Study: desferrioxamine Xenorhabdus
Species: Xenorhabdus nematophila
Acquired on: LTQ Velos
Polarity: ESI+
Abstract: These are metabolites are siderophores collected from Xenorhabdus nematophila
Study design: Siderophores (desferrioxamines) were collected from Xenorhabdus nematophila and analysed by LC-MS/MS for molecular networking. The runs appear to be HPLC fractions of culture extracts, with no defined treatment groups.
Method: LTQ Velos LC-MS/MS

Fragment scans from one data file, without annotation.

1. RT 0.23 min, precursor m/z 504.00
TOP (>70%): m/z 244.2119
MID (10-30%): m/z 246.9998
LOW (<10%): m/z 227.0104	240.0392	358.0687	376.0546

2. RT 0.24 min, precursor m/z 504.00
TOP (>70%): m/z 244.2533
MID (10-30%): m/z 247.0008
LOW (<10%): m/z 226.9979	240.0496	358.0423	376.0231

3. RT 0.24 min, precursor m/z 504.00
TOP (>70%): m/z 244.2401
MID (10-30%): m/z 246.9808
LOW (<10%): m/z 149.9510	226.9686	240.0312	358.0164	376.0273

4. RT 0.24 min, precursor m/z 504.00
TOP (>70%): m/z 244.2441
MID (10-30%): m/z 247.0217
LOW (<10%): m/z 227.0302	240.0698	358.0513	376.1008

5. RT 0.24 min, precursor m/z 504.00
TOP (>70%): m/z 244.2691
MID (10-30%): m/z 247.0491
LOW (<10%): m/z 227.0304	240.0858	358.0878	376.1043

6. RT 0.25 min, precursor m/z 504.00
TOP (>70%): m/z 244.2458
MID (10-30%): m/z 247.0328
LOW (<10%): m/z 227.0088	240.0729	358.0879	376.0576

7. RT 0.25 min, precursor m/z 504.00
TOP (>70%): m/z 244.2373
MID (10-30%): m/z 247.0071
LOW (<10%): m/z 227.0207	240.0689	358.0707	376.0678

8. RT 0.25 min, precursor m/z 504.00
TOP (>70%): m/z 244.1090
MID (10-30%): m/z 246.9848	503.9999
LOW (<10%): m/z 149.9337	226.9771	240.0366	358.0435	376.0354

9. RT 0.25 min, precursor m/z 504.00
TOP (>70%): m/z 244.0702
MID (10-30%): m/z 247.0039
LOW (<10%): m/z 146.9926	149.9743	227.0252	240.0927	358.0505	376.0523

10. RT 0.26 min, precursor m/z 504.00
TOP (>70%): m/z 244.2907
MID (10-30%): m/z 247.0216
LOW (<10%): m/z 226.9928	240.0438	358.0806	376.0358

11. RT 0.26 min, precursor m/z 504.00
TOP (>70%): m/z 244.0652
MID (10-30%): m/z 247.0536
LOW (<10%): m/z 146.9837	149.9517	227.0209	240.0493	358.0686	376.0688	486.0245

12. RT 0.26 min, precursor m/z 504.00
TOP (>70%): m/z 244.2231
MID (10-30%): m/z 247.0168
LOW (<10%): m/z 227.0235	240.0715	358.0478	376.0649

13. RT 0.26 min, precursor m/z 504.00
TOP (>70%): m/z 244.0269
MID (10-30%): m/z 247.0090
LOW (<10%): m/z 146.9802	149.9934	226.9776	240.0268	358.0698	376.0043

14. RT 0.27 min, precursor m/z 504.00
TOP (>70%): m/z 244.2338
MID (10-30%): m/z 247.0193
LOW (<10%): m/z 227.0090	240.0680	358.0587	376.0686

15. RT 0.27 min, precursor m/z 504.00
TOP (>70%): m/z 244.2063
MID (10-30%): m/z 246.9886
LOW (<10%): m/z 226.9910	240.0280	358.0414	376.0535

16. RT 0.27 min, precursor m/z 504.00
TOP (>70%): m/z 244.2244
MID (10-30%): m/z 247.0119
LOW (<10%): m/z 227.0095	240.0565	358.0646	376.0592

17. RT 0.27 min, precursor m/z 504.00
TOP (>70%): m/z 244.0125
MID (10-30%): m/z 247.0040
LOW (<10%): m/z 146.9909	149.9581	226.9807	240.0319	258.0996	358.0440	376.0443	486.0368

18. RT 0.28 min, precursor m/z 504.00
TOP (>70%): m/z 244.1921
MID (10-30%): m/z 246.9943
LOW (<10%): m/z 227.0069	240.0161	358.0430	376.0527

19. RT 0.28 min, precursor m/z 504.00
TOP (>70%): m/z 244.2376
MID (10-30%): m/z 246.9938
LOW (<10%): m/z 226.9913	240.0507	358.0411	376.0388

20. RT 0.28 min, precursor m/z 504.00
TOP (>70%): m/z 244.2427
MID (10-30%): m/z 247.0214
LOW (<10%): m/z 227.0178	240.0559	358.0803	376.0588

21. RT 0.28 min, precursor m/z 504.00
TOP (>70%): m/z 244.2202
MID (10-30%): m/z 247.0323
LOW (<10%): m/z 227.0211	240.0620	358.0855	376.0568

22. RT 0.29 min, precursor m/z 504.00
TOP (>70%): m/z 244.2205
MID (10-30%): m/z 246.9925
LOW (<10%): m/z 227.0004	240.0238	358.0377	376.0336

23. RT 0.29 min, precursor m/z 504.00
TOP (>70%): m/z 244.2303
MID (10-30%): m/z 247.0332
LOW (<10%): m/z 227.0152	240.0600	358.0631	376.0767

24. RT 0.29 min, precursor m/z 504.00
TOP (>70%): m/z 244.0314
MID (10-30%): m/z 247.0360
LOW (<10%): m/z 146.9784	149.9909	227.0223	240.0202	358.0645	376.0414	486.0457

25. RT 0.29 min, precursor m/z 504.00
TOP (>70%): m/z 243.9959
MID (10-30%): m/z 247.0032
LOW (<10%): m/z 146.9806	149.9768	227.0207	240.0485	358.0480	376.0182	486.0625

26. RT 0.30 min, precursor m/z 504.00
TOP (>70%): m/z 244.0497
MID (10-30%): m/z 247.0181
LOW (<10%): m/z 147.0012	149.9661	227.0094	240.0457	358.0463	376.0673

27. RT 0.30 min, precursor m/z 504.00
TOP (>70%): m/z 244.2585
MID (10-30%): m/z 247.0342
LOW (<10%): m/z 240.0778	358.1187	376.1021

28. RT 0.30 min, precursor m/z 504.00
TOP (>70%): m/z 244.0189
MID (10-30%): m/z 247.0025
LOW (<10%): m/z 147.0477	149.9506	226.9852	240.0200	358.0454	376.0344	486.0322

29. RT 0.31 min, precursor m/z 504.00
TOP (>70%): m/z 244.2188
MID (10-30%): m/z 246.9998	504.0020
LOW (<10%): m/z 227.0052	240.0246	358.0562	376.0532

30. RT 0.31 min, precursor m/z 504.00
TOP (>70%): m/z 244.2619
MID (10-30%): m/z 247.0369
LOW (<10%): m/z 227.0455	240.0940	358.0789	376.0820

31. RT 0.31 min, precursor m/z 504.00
TOP (>70%): m/z 244.2660
MID (10-30%): m/z 247.0161
LOW (<10%): m/z 226.9949	240.0366	358.0797	376.0361

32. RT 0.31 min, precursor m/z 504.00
TOP (>70%): m/z 244.2372
MID (10-30%): m/z 246.9950
LOW (<10%): m/z 226.9859	240.0255	358.0644	376.0197

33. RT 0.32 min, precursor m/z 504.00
TOP (>70%): m/z 244.2222
MID (10-30%): m/z 247.0125
LOW (<10%): m/z 226.9967	240.0556	358.0600	376.0371

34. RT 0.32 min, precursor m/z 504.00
TOP (>70%): m/z 244.2639
MID (10-30%): m/z 247.0564
LOW (<10%): m/z 227.0514	240.0918	358.0659	376.1008

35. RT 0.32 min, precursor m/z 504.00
TOP (>70%): m/z 244.1566
MID (10-30%): m/z 247.0180
LOW (<10%): m/z 149.9749	227.0155	240.0732	358.0951	376.0648

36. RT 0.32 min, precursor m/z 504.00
TOP (>70%): m/z 244.2679
MID (10-30%): m/z 247.0273
LOW (<10%): m/z 227.0367	240.0661	358.0807	376.0585

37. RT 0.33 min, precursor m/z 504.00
TOP (>70%): m/z 244.2457
MID (10-30%): m/z 247.0033
LOW (<10%): m/z 227.0062	240.0313	358.0574	376.0221

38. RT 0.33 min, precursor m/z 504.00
TOP (>70%): m/z 244.2535
MID (10-30%): m/z 246.9968
LOW (<10%): m/z 227.0205	240.0509	358.0459	376.0638

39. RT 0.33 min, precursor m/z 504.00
TOP (>70%): m/z 244.1912
MID (10-30%): m/z 246.9896
LOW (<10%): m/z 226.9939	240.0333	358.0481	376.0213

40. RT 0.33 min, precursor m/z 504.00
TOP (>70%): m/z 244.2445
MID (10-30%): m/z 247.0330
LOW (<10%): m/z 227.0325	240.0486	358.0533	376.0699

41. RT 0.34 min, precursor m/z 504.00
TOP (>70%): m/z 244.2473
MID (10-30%): m/z 247.0230
LOW (<10%): m/z 227.0136	240.0383	358.0648	376.0651

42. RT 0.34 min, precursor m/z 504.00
TOP (>70%): m/z 244.2191
MID (10-30%): m/z 247.0065
LOW (<10%): m/z 227.0078	240.0400	358.0827	376.0468
